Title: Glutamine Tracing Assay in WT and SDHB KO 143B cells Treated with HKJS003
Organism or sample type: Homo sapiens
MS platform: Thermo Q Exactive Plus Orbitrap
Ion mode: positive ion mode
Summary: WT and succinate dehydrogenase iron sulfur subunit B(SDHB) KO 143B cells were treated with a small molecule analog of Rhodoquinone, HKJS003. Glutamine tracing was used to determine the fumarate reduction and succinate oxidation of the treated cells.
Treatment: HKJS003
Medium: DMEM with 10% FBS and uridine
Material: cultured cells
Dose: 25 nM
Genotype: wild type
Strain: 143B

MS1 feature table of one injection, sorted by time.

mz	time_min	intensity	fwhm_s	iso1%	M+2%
106.087	13.31	3.5e4	36	-	-
122.060	13.31	3.5e4	38	-	-
161.096	13.31	2.8e4	13	-	-
148.087	13.31	2.4e4	22	-	-
196.170	13.34	3.8e4	19	-	-
611.185	13.34	3.1e4	17	-	-
133.076	13.34	3.0e4	13	-	-
214.099	13.34	2.6e4	12	-	-
234.222	13.36	4.9e4	114	-	-
180.904	13.36	4.6e4	87	-	-
168.946	13.36	3.7e4	13	-	-
246.170	13.36	3.1e4	17	-	-
210.113	13.36	2.9e4	7	-	-
139.112	13.38	3.0e4	22	-	-
137.082	13.41	2.8e4	28	-	-
189.135	13.46	1.5e5	17	-	-
126.055	13.46	3.5e4	33	-	-
229.236	13.46	3.4e4	12	-	-
216.123	13.46	3.4e4	28	-	-
155.921	13.46	3.2e4	23	-	-
150.078	13.46	3.0e4	17	-	-
116.144	13.46	2.9e4	13	-	-
144.077	13.46	2.7e4	9	-	-
186.185	13.46	2.6e4	23	-	-
162.092	13.48	2.6e4	9	-	-
217.950	13.51	3.0e4	26	-	-
300.254	13.51	2.9e4	17	-	-
84.064	13.51	2.7e4	13	-	-
226.937	13.51	2.6e4	33	-	-
151.076	13.51	2.5e4	10	-	-
100.040	13.53	3.2e4	25	-	-
179.107	13.53	2.9e4	26	-	-
274.201	13.53	2.6e4	12	-	-
258.939	13.55	3.0e4	16	-	-
358.234	13.58	3.2e4	17	-	-
185.184	13.58	2.6e4	12	-	-
118.091	13.60	3.8e4	20	-	-
103.051	13.63	2.8e4	22	-	-
144.066	13.65	2.7e4	17	-	-
145.142	13.65	2.6e4	23	-	-
169.086	13.67	3.3e4	42	-	-
400.244	13.67	2.5e4	13	-	-
181.015	13.70	4.2e4	102	-	-
133.105	13.70	2.9e4	44	-	-
173.137	13.70	2.6e4	22	-	-
104.107	13.72	2.7e5	12	-	-
252.163	13.72	1.4e5	20	-	-
172.112	13.72	4.2e4	19	-	-
229.236	13.72	3.7e4	38	-	-
225.149	13.72	3.5e4	36	-	-
213.112	13.72	3.4e4	57	-	-
95.050	13.72	3.2e4	22	-	-
83.050	13.72	2.6e4	22	-	-
164.144	13.75	3.3e4	51	-	-
148.087	13.75	2.9e4	9	-	-
151.112	13.80	3.4e4	16	-	-
89.073	13.80	3.1e4	13	-	-
194.154	13.82	4.7e4	119	-	-
162.907	13.82	3.5e4	62	-	-
246.170	13.82	3.3e4	49	-	-
611.185	13.82	3.1e4	17	-	-
219.983	13.82	3.0e4	16	-	-
164.070	13.82	3.0e4	22	-	-
389.346	13.82	2.9e4	13	-	-
215.979	13.82	2.6e4	20	-	-
186.912	13.87	4.2e4	144	-	-
250.051	13.87	4.1e4	68	-	-
181.134	13.87	2.5e4	17	-	-
160.097	13.89	3.9e4	49	-	-
227.128	13.89	3.0e4	26	-	-
118.091	13.92	4.7e4	23	-	-
108.058	13.92	4.4e4	25	-	-
131.165	13.92	4.3e4	97	-	-
144.066	13.92	3.7e4	25	-	-
117.960	13.92	3.5e4	88	-	-
202.918	13.92	3.1e4	7	-	-
253.216	13.92	3.0e4	13	-	-
127.123	13.92	2.9e4	46	-	-
149.133	13.92	2.7e4	15	-	-
74.095	13.94	1.6e5	29	-	-
130.163	13.94	7.8e4	19	-	-
150.078	13.94	4.0e4	20	-	-
210.149	13.94	3.2e4	9	-	-
117.111	13.96	3.3e4	17	-	-
267.232	13.96	3.3e4	15	-	-
217.950	13.96	2.8e4	19	-	-
130.154	13.99	7.6e4	67	-	-
118.082	13.99	5.0e4	55	-	-
103.051	13.99	4.3e4	16	-	-
761.220	13.99	3.2e4	9	-	-
230.139	13.99	3.0e4	16	-	-
127.112	13.99	2.9e4	29	-	-
102.055	13.99	2.8e4	16	-	-
172.112	14.01	3.5e4	16	-	-
97.085	14.01	3.5e4	72	-	-
89.073	14.01	3.3e4	13	-	-
197.009	14.01	3.0e4	30	-	-
124.004	14.01	2.7e4	22	-	-
180.067	14.01	2.6e4	9	-	-
106.087	14.04	3.9e4	7	-	-
131.070	14.04	3.1e4	9	-	-
253.180	14.04	2.9e4	32	-	-
105.070	14.06	3.7e4	59	-	-
200.201	14.06	3.5e4	80	-	-
201.160	14.06	3.0e4	17	-	-
234.918	14.06	2.7e4	20	-	-
112.051	14.09	4.9e4	190	-	-
182.154	14.09	3.7e4	61	-	-
96.056	14.09	3.1e4	12	-	-
126.078	14.11	5.7e4	58	-	-
167.082	14.11	3.5e4	28	-	-
120.091	14.11	3.4e4	57	-	-
208.170	14.11	3.2e4	23	-	-
429.279	14.11	2.8e4	7	-	-
171.142	14.11	2.7e4	23	-	-
155.082	14.11	2.5e4	16	-	-
198.149	14.13	4.2e4	93	-	-
139.112	14.13	3.8e4	28	-	-
239.164	14.16	3.9e4	84	-	-
137.096	14.16	3.4e4	7	-	-
165.128	14.16	3.0e4	42	-	-
183.169	14.16	2.5e4	9	-	-
99.045	14.18	3.8e4	74	-	-
230.139	14.18	3.5e4	7	-	-
149.133	14.18	2.8e4	10	-	-
244.154	14.18	2.7e4	28	-	-
164.070	14.18	2.6e4	30	-	-
108.058	14.23	4.7e4	17	-	-
137.082	14.23	2.7e4	9	-	-
166.098	14.23	2.6e4	16	-	-
170.154	14.25	3.3e4	77	-	-
117.067	14.25	2.9e4	12	-	-
130.164	14.28	7.2e4	49	-	-
304.176	14.28	3.2e4	19	-	-
145.142	14.28	3.1e4	13	-	-
95.050	14.28	3.0e4	33	-	-
74.077	14.28	2.6e4	28	-	-
259.191	14.30	4.8e4	122	-	-
118.091	14.30	4.2e4	10	-	-
198.113	14.30	3.2e4	20	-	-
400.245	14.30	3.1e4	13	-	-
93.070	14.30	3.0e4	35	-	-
161.096	14.30	3.0e4	17	-	-
119.040	14.30	2.8e4	22	-	-
124.059	14.33	3.9e4	39	-	-
172.112	14.33	2.9e4	13	-	-
279.102	14.35	4.5e4	106	-	-
108.058	14.35	4.1e4	13	-	-
160.097	14.35	3.3e4	29	-	-
118.082	14.38	4.4e4	67	-	-
173.137	14.38	2.8e4	17	-	-
96.056	14.38	2.6e4	6	-	-
111.021	14.40	3.6e4	22	-	-
127.112	14.40	3.2e4	70	-	-
222.149	14.40	3.2e4	77	-	-
242.907	14.40	2.9e4	16	-	-
130.154	14.42	6.6e4	12	-	-
109.065	14.42	3.9e4	41	-	-
126.055	14.42	3.5e4	23	-	-
482.406	14.42	2.7e4	22	-	-
151.112	14.45	3.3e4	39	-	-
118.091	14.47	3.8e4	7	-	-
135.117	14.47	3.0e4	12	-	-
120.056	14.47	2.6e4	17	-	-
210.113	14.50	3.3e4	7	-	-
239.128	14.50	3.2e4	13	-	-
130.155	14.52	4.8e4	10	-	-
127.123	14.52	3.8e4	58	-	-
102.055	14.52	3.3e4	10	-	-
137.082	14.52	3.2e4	9	-	-
265.216	14.52	3.1e4	13	-	-
153.077	14.52	2.8e4	6	-	-
74.118	14.52	2.8e4	23	-	-
130.164	14.54	7.0e4	38	-	-
222.921	14.54	4.6e4	141	-	-
197.009	14.54	3.5e4	15	-	-
198.185	14.54	3.4e4	23	-	-
141.066	14.54	3.4e4	44	-	-
180.904	14.54	3.2e4	28	-	-
256.984	14.54	3.0e4	10	-	-
183.169	14.54	2.8e4	13	-	-
250.051	14.54	2.7e4	16	-	-
183.113	14.57	3.1e4	12	-	-
108.058	14.62	4.3e4	13	-	-
212.165	14.62	3.2e4	20	-	-
120.091	14.62	3.2e4	13	-	-
151.076	14.62	2.9e4	38	-	-
130.154	14.64	6.9e4	35	-	-
296.926	14.64	3.6e4	33	-	-
253.180	14.64	3.2e4	39	-	-
129.055	14.64	2.6e4	12	-	-
223.118	14.67	4.8e4	116	-	-
400.244	14.67	3.7e4	25	-	-
100.040	14.67	3.5e4	12	-	-
200.201	14.67	3.2e4	13	-	-
150.078	14.69	4.5e4	16	-	-
118.091	14.69	4.4e4	32	-	-
162.907	14.69	4.4e4	48	-	-
108.058	14.69	4.1e4	7	-	-
611.185	14.69	3.6e4	75	-	-
475.957	14.71	2.9e4	7	-	-
166.098	14.74	3.6e4	38	-	-
173.137	14.76	4.4e4	19	-	-
88.079	14.76	4.0e4	9	-	-
377.229	14.76	3.2e4	10	-	-
144.066	14.76	3.1e4	22	-	-
104.107	14.79	1.8e5	7	-	-
218.984	14.79	3.6e4	25	-	-
199.097	14.79	3.4e4	20	-	-
133.080	14.79	3.4e4	32	-	-
95.050	14.79	3.3e4	10	-	-
197.129	14.79	2.9e4	9	-	-
379.969	14.79	2.8e4	32	-	-
184.986	14.81	3.3e4	58	-	-
135.117	14.81	3.2e4	10	-	-
85.065	14.81	2.9e4	23	-	-
237.149	14.81	2.6e4	23	-	-
148.076	14.84	3.2e4	26	-	-
188.111	14.84	2.5e4	15	-	-
289.274	14.84	2.4e4	9	-	-
197.117	14.86	4.3e4	180	-	-
134.097	14.86	2.7e4	10	-	-
210.113	14.88	2.7e4	13	-	-
229.236	14.91	3.6e4	39	-	-
253.216	14.91	3.1e4	20	-	-
183.169	14.91	3.1e4	25	-	-
213.112	14.91	2.9e4	12	-	-
183.975	14.93	4.0e4	67	-	-
168.946	14.96	4.7e4	71	-	-
160.097	14.96	3.8e4	13	-	-
179.107	14.96	3.5e4	22	-	-
294.228	14.96	3.5e4	46	-	-
117.066	14.96	2.8e4	9	-	-
187.097	14.96	2.4e4	12	-	-
182.154	14.98	3.8e4	19	-	-
130.166	14.98	3.7e4	19	-	-
206.118	14.98	3.6e4	44	-	-
120.091	14.98	3.6e4	28	-	-
164.070	14.98	3.5e4	41	-	-
137.065	14.98	3.1e4	48	-	-
234.918	14.98	3.1e4	10	-	-
177.128	14.98	2.9e4	20	-	-
475.957	14.98	2.8e4	16	-	-
250.051	14.98	2.8e4	25	-	-
236.957	15.00	4.9e4	46	-	-
135.117	15.00	3.6e4	14	-	-
203.223	15.00	3.5e4	19	-	-
300.254	15.00	3.2e4	62	-	-
131.071	15.00	3.0e4	16	-	-
159.100	15.00	3.0e4	7	-	-
185.154	15.00	3.0e4	10	-	-
246.170	15.03	3.6e4	49	-	-
285.200	15.03	2.8e4	7	-	-
213.185	15.05	3.5e4	116	-	-
130.164	15.08	7.1e4	39	-	-
95.050	15.08	2.8e4	9	-	-
389.346	15.08	2.6e4	19	-	-
117.111	15.08	2.6e4	35	-	-
118.091	15.10	4.3e4	19	-	-
171.157	15.10	3.7e4	74	-	-
93.070	15.10	3.6e4	36	-	-
74.118	15.10	2.7e4	13	-	-
237.149	15.10	2.4e4	17	-	-
214.981	15.13	4.9e4	199	-	-
199.170	15.13	3.4e4	107	-	-
198.149	15.13	3.3e4	28	-	-
111.021	15.13	3.2e4	13	-	-
140.071	15.13	3.2e4	16	-	-
196.170	15.13	2.8e4	35	-	-
330.073	15.13	2.6e4	10	-	-
399.251	15.15	3.4e4	10	-	-
160.097	15.15	3.4e4	13	-	-
84.064	15.15	3.1e4	17	-	-
130.164	15.17	7.8e4	46	-	-
170.154	15.17	3.6e4	13	-	-
186.185	15.17	3.5e4	35	-	-
438.379	15.17	2.9e4	16	-	-
179.107	15.17	2.9e4	17	-	-
267.196	15.17	2.7e4	7	-	-
197.009	15.20	2.7e4	9	-	-
283.227	15.22	3.0e4	32	-	-
106.053	15.22	3.0e4	28	-	-
179.991	15.22	2.5e4	9	-	-
256.984	15.25	3.4e4	43	-	-
159.100	15.25	2.8e4	10	-	-
98.080	15.25	2.6e4	7	-	-
173.137	15.27	3.1e4	14	-	-
212.165	15.27	2.8e4	13	-	-
124.059	15.29	3.8e4	38	-	-
761.221	15.29	2.8e4	12	-	-
130.154	15.32	7.4e4	36	-	-
89.073	15.32	3.5e4	22	-	-
164.144	15.32	3.1e4	22	-	-
230.139	15.32	2.8e4	14	-	-
159.169	15.34	9.6e4	59	-	-
227.128	15.34	2.9e4	28	-	-
108.058	15.37	5.0e4	28	-	-
145.142	15.37	3.9e4	54	-	-
123.092	15.37	3.9e4	196	-	-
96.056	15.37	3.3e4	6	-	-
198.185	15.37	2.5e4	12	-	-
330.073	15.39	2.5e4	10	-	-
253.216	15.42	2.9e4	36	-	-
155.082	15.42	2.7e4	10	-	-
163.123	15.44	3.8e4	51	-	-
179.990	15.44	3.5e4	10	-	-
163.098	15.44	2.8e4	16	-	-
168.026	15.44	2.7e4	13	-	-
265.216	15.44	2.5e4	13	-	-
151.076	15.46	3.4e4	29	-	-
88.079	15.49	3.9e4	17	-	-
133.101	15.49	3.7e4	45	-	-
148.087	15.49	3.5e4	13	-	-
151.035	15.51	3.0e5	216	-	-
141.066	15.54	4.0e4	30	-	-
165.091	15.54	3.7e4	80	-	-
84.064	15.54	3.0e4	29	-	-
171.142	15.54	2.7e4	22	-	-
130.154	15.56	8.5e4	29	-	-
239.201	15.56	4.6e4	173	-	-
351.938	15.56	3.7e4	33	-	-
172.112	15.56	3.3e4	61	-	-
96.056	15.56	3.3e4	55	-	-
216.123	15.58	5.1e4	119	-	-
98.080	15.58	3.1e4	14	-	-
135.117	15.61	3.8e4	38	-	-
153.077	15.61	3.4e4	19	-	-
162.091	15.61	2.9e4	29	-	-
150.103	15.61	2.7e4	14	-	-
165.128	15.63	3.4e4	23	-	-
222.116	15.63	2.9e4	16	-	-
108.058	15.66	5.4e4	20	-	-
239.128	15.66	3.7e4	20	-	-
218.984	15.66	2.9e4	30	-	-
104.107	15.68	2.6e5	7	-	-
88.079	15.68	3.6e4	13	-	-
133.100	15.68	3.6e4	117	-	-
193.144	15.68	2.6e4	10	-	-
102.055	15.70	4.4e4	13	-	-
206.118	15.70	3.1e4	9	-	-
196.170	15.70	3.1e4	16	-	-
161.096	15.70	3.0e4	14	-	-
208.170	15.70	2.8e4	22	-	-
234.918	15.73	2.9e4	23	-	-
177.128	15.75	3.8e4	36	-	-
74.101	15.78	5.6e4	14	-	-
118.083	15.78	4.7e4	26	-	-
129.055	15.78	3.6e4	68	-	-
179.990	15.78	3.2e4	10	-	-
203.223	15.78	2.5e4	10	-	-
100.040	15.80	3.9e4	87	-	-
611.185	15.80	3.5e4	20	-	-
283.227	15.80	3.3e4	39	-	-
164.070	15.80	3.0e4	7	-	-
183.113	15.83	2.6e4	26	-	-
184.986	15.85	3.5e4	33	-	-
182.154	15.85	3.3e4	52	-	-
173.137	15.85	3.2e4	39	-	-
314.105	15.85	2.9e4	32	-	-
119.086	15.87	9.6e4	187	-	-
95.050	15.87	4.3e4	30	-	-
137.082	15.87	3.4e4	14	-	-
133.080	15.87	3.0e4	6	-	-
186.185	15.87	3.0e4	17	-	-
111.021	15.87	3.0e4	17	-	-
358.234	15.87	2.5e4	13	-	-
130.154	15.90	7.8e4	45	-	-
222.149	15.90	4.1e4	81	-	-
160.097	15.90	3.9e4	61	-	-
111.044	15.90	3.8e4	52	-	-
228.160	15.95	3.1e4	12	-	-
436.342	15.97	3.5e4	20	-	-
198.113	15.97	2.8e4	29	-	-
140.070	15.99	7.1e4	13	-	-
78.956	15.99	3.8e4	159	-	-
244.154	15.99	3.8e4	13	-	-
212.212	15.99	3.6e4	6	-	-
137.065	15.99	3.6e4	43	-	-
127.123	15.99	3.6e4	39	-	-
144.066	15.99	3.5e4	61	-	-
126.055	15.99	3.0e4	28	-	-
171.142	15.99	2.8e4	22	-	-
429.279	15.99	2.7e4	10	-	-
350.326	16.02	3.4e4	35	-	-
116.053	16.02	2.6e4	13	-	-
122.085	16.04	4.7e4	9	-	-
114.055	16.04	3.9e4	75	-	-
213.112	16.04	3.3e4	12	-	-
175.090	16.04	3.2e4	32	-	-
133.101	16.07	3.6e4	17	-	-
179.143	16.07	3.4e4	25	-	-
228.196	16.07	3.3e4	9	-	-
139.112	16.07	3.1e4	22	-	-
253.180	16.09	3.7e4	32	-	-
164.144	16.09	3.5e4	13	-	-
126.075	16.09	3.0e4	17	-	-
135.117	16.12	4.2e4	10	-	-
206.118	16.12	3.6e4	20	-	-
183.169	16.14	3.4e4	12	-	-
107.061	16.14	3.2e4	30	-	-
